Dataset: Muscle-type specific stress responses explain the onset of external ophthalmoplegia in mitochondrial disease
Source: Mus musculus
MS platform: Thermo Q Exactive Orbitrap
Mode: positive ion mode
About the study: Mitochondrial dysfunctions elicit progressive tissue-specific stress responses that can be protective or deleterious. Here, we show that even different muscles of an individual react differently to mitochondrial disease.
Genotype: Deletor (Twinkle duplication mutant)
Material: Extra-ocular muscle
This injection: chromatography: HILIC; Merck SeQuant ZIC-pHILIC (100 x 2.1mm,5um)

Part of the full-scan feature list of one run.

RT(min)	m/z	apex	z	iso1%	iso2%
13.02	82.053	5.4e5	-	-	-
13.04	158.922	1.2e5	-	-	-
13.04	240.925	9.8e4	-	-	-
13.06	262.907	1.3e5	-	-	-
13.06	304.162	9.3e4	-	-	-
13.08	64.016	3.9e5	-	-	-
13.10	248.076	1.6e5	-	-	-
13.12	164.930	2.1e5	-	-	-
13.12	217.950	1.0e5	-	-	-
13.12	239.932	8.0e4	-	-	-
13.14	187.000	1.1e5	-	-	-
13.16	139.018	9.2e5	-	-	-
13.16	142.948	3.7e5	-	-	-
13.16	150.128	7.9e4	-	-	-
13.16	180.904	7.8e4	-	-	-
13.20	338.030	6.7e5	1	8	4
13.22	360.012	1.0e5	-	-	-
13.26	260.197	2.1e5	1	15	-
13.28	114.066	1.8e6	-	-	-
13.28	83.060	1.8e6	-	-	-
13.28	104.071	1.5e6	-	-	-
13.30	118.082	1.2e5	-	-	-
13.30	164.920	7.9e4	-	-	-
13.32	58.065	2.0e5	-	-	-
13.34	142.939	1.9e5	-	-	-
13.36	114.066	1.6e6	-	-	-
13.36	205.155	1.0e5	-	-	-
13.36	137.983	9.5e4	-	-	-
13.38	260.001	1.1e5	-	-	-
13.39	83.060	1.8e6	-	-	-
13.39	139.018	8.2e5	-	-	-
13.41	158.912	1.0e5	-	-	-
13.45	104.071	1.6e6	-	-	-
13.47	118.082	1.1e5	-	-	-
13.49	464.081	2.8e5	1	16	-
13.49	58.065	2.1e5	-	-	-
13.53	212.106	9.3e4	-	-	-
13.53	188.115	8.8e4	-	-	-
13.53	164.930	7.6e4	-	-	-
13.55	139.018	1.0e6	-	-	-
13.57	142.948	2.0e5	-	-	-
13.57	162.112	1.2e5	-	-	-
13.57	221.149	9.4e4	-	-	-
13.57	434.140	9.0e4	-	-	-
13.65	306.075	9.0e4	-	-	-
13.67	139.018	1.1e6	-	-	-
13.69	118.082	1.2e5	-	-	-
13.71	104.071	1.7e6	-	-	-
13.73	83.060	1.8e6	-	-	-
13.73	69.045	3.0e5	-	-	-
13.73	76.076	1.0e5	-	-	-
13.79	118.083	1.3e5	-	-	-
13.81	158.922	1.7e5	-	-	-
13.83	176.165	4.1e5	-	-	-
13.83	322.993	1.1e5	-	-	-
13.93	114.066	2.0e6	-	-	-
13.93	104.071	1.5e6	-	-	-
13.93	136.022	3.6e5	-	-	-
13.93	175.144	2.9e5	1	13	-
14.07	301.152	9.6e4	-	-	-
14.11	118.082	1.1e5	-	-	-
14.13	157.134	7.8e4	-	-	-
14.15	174.896	8.4e4	-	-	-
14.17	217.951	1.1e5	-	-	-
14.17	153.139	7.7e4	-	-	-
14.19	59.061	1.7e6	-	-	-
14.19	139.018	1.2e6	-	-	-
14.19	236.149	9.7e4	-	-	-
14.29	126.103	1.2e6	1	9	2
14.29	109.076	8.1e4	-	-	-
14.35	139.018	1.3e6	-	-	-
14.37	58.065	1.7e5	-	-	-
14.37	74.099	8.0e4	-	-	-
14.49	114.066	1.8e6	-	-	-
14.49	58.065	1.6e5	-	-	-
14.57	148.097	3.4e5	-	-	-
14.59	90.091	3.1e5	-	-	-
14.59	118.082	1.1e5	-	-	-
14.63	61.040	4.2e5	-	-	-
14.63	136.022	3.7e5	-	-	-
14.63	131.118	1.5e5	-	-	-
14.63	322.077	1.2e5	-	-	-
14.67	139.123	2.6e5	-	-	-
14.67	58.065	1.9e5	-	-	-
14.69	139.018	1.3e6	-	-	-
14.81	347.229	1.1e5	-	-	-
14.83	58.065	1.8e5	-	-	-
14.83	260.011	1.3e5	-	-	-
14.87	61.040	4.2e5	-	-	-
14.87	118.091	1.3e5	-	-	-
14.89	132.077	1.6e6	-	-	-
14.89	189.160	1.3e6	1	9	2
14.89	136.022	3.9e5	-	-	-
14.93	104.107	8.1e5	-	-	-
14.93	191.139	3.4e5	1	9	-
14.97	204.134	1.6e5	-	-	-
15.01	58.065	2.2e5	-	-	-
15.01	70.065	1.9e5	-	-	-
15.03	177.087	1.6e5	-	-	-
15.03	118.082	1.3e5	-	-	-
15.05	218.150	4.0e5	1	11	-
15.05	74.094	9.2e4	-	-	-
15.07	133.097	1.7e6	1	7	-
15.07	116.071	6.5e5	1	6	-
15.07	115.087	1.9e5	-	-	-
15.07	87.092	9.9e4	-	-	-
15.09	139.123	3.3e5	-	-	-
15.10	212.105	8.6e4	-	-	-
15.16	357.249	5.9e5	1	19	-
15.16	58.065	3.0e5	-	-	-
15.16	212.087	7.6e4	-	-	-
15.20	139.018	1.4e6	-	-	-
15.22	123.040	1.4e6	-	-	-
15.22	179.128	1.1e6	2	18	-
15.22	118.082	1.5e5	-	-	-
15.22	212.084	9.5e4	-	-	-
15.28	104.079	1.1e5	-	-	-
15.30	58.065	5.7e5	-	-	-
15.34	118.082	1.6e5	-	-	-
15.36	83.060	1.7e6	-	-	-
15.36	325.160	1.4e5	-	-	-
15.36	205.004	7.8e4	-	-	-
15.40	139.018	1.8e6	-	-	-
15.40	218.984	5.6e5	-	-	-
15.40	136.022	5.4e5	-	-	-
15.40	166.046	2.1e5	-	-	-
15.42	60.081	8.9e5	-	-	-
15.42	164.067	7.9e5	1	14	15
15.42	203.007	5.7e5	-	-	-
15.42	148.097	4.5e5	1	9	-
15.42	150.113	3.6e5	-	-	-
15.42	69.045	3.3e5	-	-	-
15.42	125.038	2.7e5	-	-	-
15.42	179.128	2.4e5	-	-	-
15.42	157.097	2.3e5	-	-	-
15.42	212.212	1.1e5	-	-	-
15.42	244.033	9.3e4	-	-	-
15.42	179.054	7.9e4	-	-	-
15.42	138.027	7.8e4	-	-	-
15.44	59.061	1.8e6	-	-	-
15.44	58.065	1.1e6	-	-	-
15.46	59.073	2.3e5	-	-	-
15.50	139.018	1.3e6	-	-	-
15.50	104.111	8.0e5	-	-	-
15.50	105.104	4.5e5	-	-	-
15.50	104.136	2.6e5	-	-	-
15.52	58.065	9.7e5	1	5	-
15.52	82.053	4.4e5	-	-	-
15.52	104.113	3.0e5	-	-	-
15.52	104.079	2.4e5	-	-	-
15.52	144.102	9.3e4	-	-	-
15.54	104.071	1.8e6	-	-	-
15.54	119.090	9.5e5	1	4	-
15.54	61.040	5.9e5	-	-	-
15.54	104.112	4.2e5	-	-	-
15.54	275.978	1.6e5	-	-	-
15.56	72.081	4.4e5	-	-	-
15.56	106.114	1.3e5	-	-	-
15.56	234.952	9.2e4	-	-	-
15.58	88.076	8.6e5	-	-	-
15.58	218.974	8.3e4	-	-	-
15.58	75.093	7.7e4	-	-	-
15.60	59.061	1.7e6	-	-	-
15.60	61.040	5.1e5	-	-	-
15.60	104.134	2.2e5	-	-	-
15.60	104.097	1.4e5	-	-	-
15.60	260.001	1.2e5	-	-	-
15.62	161.128	6.3e5	-	-	-
15.64	189.135	4.0e5	1	10	-
15.66	74.095	1.5e5	-	-	-
15.72	139.018	1.4e6	-	-	-
15.72	82.053	3.0e5	-	-	-
15.72	180.105	2.9e5	1	10	-
15.72	74.094	1.5e5	-	-	-
15.72	276.975	9.7e4	-	-	-
15.77	188.139	9.5e4	-	-	-
15.79	76.076	5.8e5	-	-	-
15.79	90.055	5.1e5	-	-	-
15.89	103.087	1.3e5	-	-	-
15.91	118.092	8.5e4	-	-	-
15.95	115.087	1.0e5	-	-	-
16.01	265.112	1.0e5	-	-	-
16.09	61.040	4.9e5	-	-	-
16.09	105.110	3.5e5	-	-	-
16.11	218.150	8.7e4	-	-	-
16.13	232.166	9.5e4	-	-	-
16.13	118.083	7.8e4	-	-	-
16.15	83.060	1.1e6	-	-	-
16.15	112.087	6.7e5	-	-	-
16.17	136.022	4.6e5	-	-	-
16.17	283.036	9.2e4	-	-	-
16.19	324.063	1.1e5	-	-	-
16.21	59.061	1.6e6	-	-	-
16.21	147.108	9.6e4	-	-	-
16.21	212.085	9.0e4	-	-	-
16.23	191.103	9.2e5	1	9	-
16.23	84.081	6.2e5	1	7	-
16.23	358.200	5.2e5	1	17	-
16.23	169.095	3.9e5	-	-	-
16.23	148.097	3.5e5	-	-	-
16.23	128.071	2.5e5	-	-	-
16.23	58.065	2.5e5	-	-	-
16.23	144.982	1.6e5	-	-	-
16.23	212.106	1.2e5	-	-	-
16.23	284.077	9.5e4	-	-	-
16.25	112.087	1.6e6	-	-	-
16.25	250.051	3.0e5	-	-	-
16.25	226.086	2.3e5	-	-	-
16.25	210.109	1.7e5	-	-	-
16.25	293.218	1.4e5	-	-	-
16.25	267.059	1.3e5	-	-	-
16.25	212.103	9.5e4	-	-	-
16.27	118.082	1.1e5	-	-	-
16.27	212.085	9.1e4	-	-	-
16.29	185.069	2.1e5	-	-	-
16.29	148.110	1.1e5	-	-	-
16.29	209.075	8.0e4	-	-	-
16.31	267.113	2.3e5	1	18	-
16.31	129.102	1.9e5	-	-	-
16.31	251.135	1.8e5	-	-	-
16.31	331.165	1.2e5	-	-	-
16.31	212.106	1.2e5	-	-	-
16.33	315.188	1.7e5	-	-	-
16.33	203.223	7.8e4	-	-	-
16.39	61.040	4.8e5	-	-	-
16.51	83.060	1.1e6	-	-	-
16.51	61.040	4.9e5	-	-	-
16.59	58.065	1.8e5	-	-	-
16.61	114.066	1.8e6	-	-	-
16.61	113.090	4.8e5	-	-	-
16.63	132.077	1.2e6	-	-	-
16.63	83.060	1.2e6	-	-	-
16.63	164.128	2.9e5	-	-	-
16.63	118.083	1.5e5	-	-	-
16.63	212.087	8.9e4	-	-	-
16.67	139.018	1.6e6	-	-	-
16.67	104.071	1.4e6	-	-	-
16.67	58.065	1.9e5	-	-	-
16.71	112.083	8.0e4	-	-	-
16.81	112.090	8.1e4	-	-	-
16.83	118.091	7.6e4	-	-	-
16.86	69.045	2.9e5	-	-	-
16.88	113.091	5.7e5	-	-	-
16.88	175.111	2.0e5	-	-	-
16.90	175.126	1.4e5	-	-	-
16.90	213.075	1.2e5	-	-	-
16.90	112.084	9.3e4	-	-	-
16.92	136.022	5.4e5	-	-	-
16.92	175.113	2.1e5	-	-	-
16.92	175.109	9.6e4	-	-	-
16.92	212.087	8.2e4	-	-	-
16.94	139.018	1.6e6	-	-	-
16.94	219.109	8.4e5	1	10	-
16.94	158.092	6.9e5	1	9	-
16.94	238.115	2.4e5	-	-	-
16.94	254.092	2.2e5	-	-	-
16.94	58.065	2.0e5	-	-	-
16.94	197.101	1.9e5	-	-	-
16.94	127.098	1.1e5	-	-	-
16.96	176.116	3.6e5	1	7	-
16.96	130.098	2.1e5	-	-	-
16.98	104.071	1.1e6	-	-	-
16.98	112.083	9.9e4	-	-	-
17.00	118.082	1.2e5	-	-	-
17.06	136.022	4.7e5	-	-	-
17.06	118.082	1.4e5	-	-	-
17.08	113.084	1.3e5	-	-	-
17.10	114.066	1.8e6	-	-	-
17.10	59.061	1.6e6	-	-	-
17.10	104.071	1.4e6	-	-	-
17.10	61.040	5.0e5	-	-	-
17.10	132.077	3.9e5	-	-	-
17.12	95.060	5.6e5	-	-	-
17.16	61.040	5.4e5	-	-	-
17.16	212.084	8.1e4	-	-	-
17.18	118.090	1.4e5	1	14	-
17.18	112.091	9.4e4	-	-	-
17.20	83.060	9.9e5	-	-	-
17.20	212.105	9.0e4	-	-	-
17.30	58.065	1.9e5	-	-	-
17.36	114.066	1.7e6	-	-	-
17.36	118.082	1.4e5	-	-	-
17.40	139.018	1.7e6	-	-	-
17.40	136.022	5.3e5	-	-	-
17.40	139.123	3.9e5	-	-	-
17.40	82.014	1.7e5	-	-	-
17.40	58.065	1.7e5	-	-	-
17.42	148.097	3.6e5	-	-	-
17.46	95.060	4.4e5	-	-	-
17.52	114.066	1.6e6	-	-	-
17.62	58.065	1.6e5	-	-	-
17.64	189.135	8.2e4	-	-	-
17.68	136.022	4.8e5	-	-	-
17.70	276.975	9.8e4	-	-	-
17.80	114.066	1.7e6	-	-	-
17.82	118.082	1.1e5	-	-	-
17.84	58.065	1.8e5	-	-	-
17.90	139.018	1.9e6	1	5	-
17.90	123.040	1.6e6	1	11	-
17.90	97.991	8.3e5	-	-	-
17.90	182.024	2.9e5	1	19	-
17.90	141.051	1.9e5	-	-	-
17.90	181.031	1.6e5	-	-	-
17.90	155.982	1.4e5	-	-	-
17.90	217.951	8.5e4	-	-	-
17.90	300.645	8.3e4	-	-	-
17.90	274.942	8.2e4	-	-	-
17.90	285.200	8.2e4	-	-	-
17.90	195.047	8.1e4	-	-	-
17.90	240.998	8.1e4	-	-	-
17.90	199.042	7.7e4	-	-	-
17.95	139.018	1.7e6	-	-	-
17.95	139.123	3.1e5	-	-	-
17.95	69.045	2.9e5	-	-	-
17.95	180.044	1.9e5	-	-	-
18.01	104.071	1.5e6	-	-	-
18.01	113.090	3.0e5	-	-	-
18.01	69.045	2.9e5	-	-	-
18.01	74.099	1.1e5	-	-	-
18.05	58.065	1.6e5	-	-	-
18.11	136.022	4.5e5	-	-	-
18.15	132.077	4.0e5	-	-	-
18.19	104.071	1.4e6	-	-	-
18.19	139.018	1.4e6	-	-	-
18.19	83.060	1.0e6	-	-	-
18.19	90.055	4.2e5	-	-	-
18.19	69.045	2.9e5	-	-	-
18.21	97.991	6.7e5	-	-	-
18.27	58.065	1.7e5	-	-	-
18.27	118.083	1.7e5	-	-	-
18.27	212.087	1.0e5	-	-	-
18.29	148.097	3.2e5	-	-	-
18.35	59.061	1.4e6	-	-	-
18.35	104.071	1.3e6	-	-	-
18.41	83.060	7.4e5	-	-	-
18.41	255.097	1.7e5	1	14	-
18.45	162.113	1.3e5	-	-	-
18.45	147.076	1.3e5	-	-	-
18.47	58.065	1.6e5	-	-	-
18.51	103.087	1.6e5	-	-	-
18.61	139.123	3.6e5	-	-	-
18.61	69.045	2.5e5	-	-	-
18.63	212.084	8.8e4	-	-	-
18.67	95.060	1.9e5	-	-	-
18.69	136.022	4.7e5	-	-	-
18.69	212.105	9.5e4	-	-	-
18.73	139.018	1.5e6	-	-	-
18.73	114.066	1.5e6	-	-	-
18.73	97.991	7.3e5	-	-	-
18.73	61.040	5.5e5	-	-	-
18.73	58.065	1.8e5	-	-	-
18.75	104.071	1.4e6	-	-	-
18.79	139.018	1.3e6	-	-	-
18.85	118.091	8.9e4	1	17	-
18.89	139.018	1.5e6	-	-	-
18.89	58.065	1.8e5	-	-	-
18.89	95.060	1.4e5	-	-	-
18.93	118.091	1.1e5	-	-	-
18.93	212.106	8.9e4	-	-	-
18.95	132.077	4.9e5	-	-	-
19.03	114.066	1.4e6	-	-	-
19.05	132.077	3.4e5	-	-	-
19.05	58.065	1.8e5	-	-	-
19.07	143.040	3.8e5	-	-	-
19.13	137.071	4.6e5	1	10	-
19.19	137.071	5.6e5	1	8	-
19.19	136.022	4.8e5	-	-	-
19.19	148.097	3.5e5	-	-	-
19.19	139.123	3.4e5	-	-	-
19.19	212.087	1.4e5	-	-	-
19.19	118.083	1.4e5	-	-	-
19.21	58.065	1.7e5	-	-	-
19.26	104.071	1.5e6	-	-	-
19.26	114.066	1.4e6	-	-	-
19.26	61.040	5.6e5	-	-	-
19.28	137.071	4.8e5	-	-	-
19.38	132.077	5.5e5	-	-	-
19.40	139.018	1.6e6	-	-	-
19.40	143.040	5.0e5	-	-	-
19.50	58.065	1.7e5	-	-	-
19.52	112.087	1.8e6	-	-	-
19.52	132.077	4.4e5	-	-	-
19.58	83.060	6.5e5	-	-	-
19.60	139.123	4.0e5	-	-	-
19.66	112.087	1.3e6	-	-	-
19.66	83.060	5.3e5	-	-	-
19.68	74.094	1.0e5	-	-	-
19.74	83.060	5.5e5	-	-	-
19.78	136.022	5.3e5	-	-	-
19.80	139.018	1.4e6	-	-	-
19.80	112.087	1.3e6	-	-	-
19.80	114.066	1.2e6	-	-	-
19.90	112.087	1.3e6	-	-	-
19.90	83.060	4.9e5	-	-	-
19.92	58.065	1.7e5	-	-	-
19.94	139.018	1.5e6	-	-	-
19.96	136.022	6.0e5	-	-	-
19.98	61.040	6.0e5	-	-	-
19.98	198.001	1.3e5	-	-	-
20.02	114.066	1.2e6	-	-	-
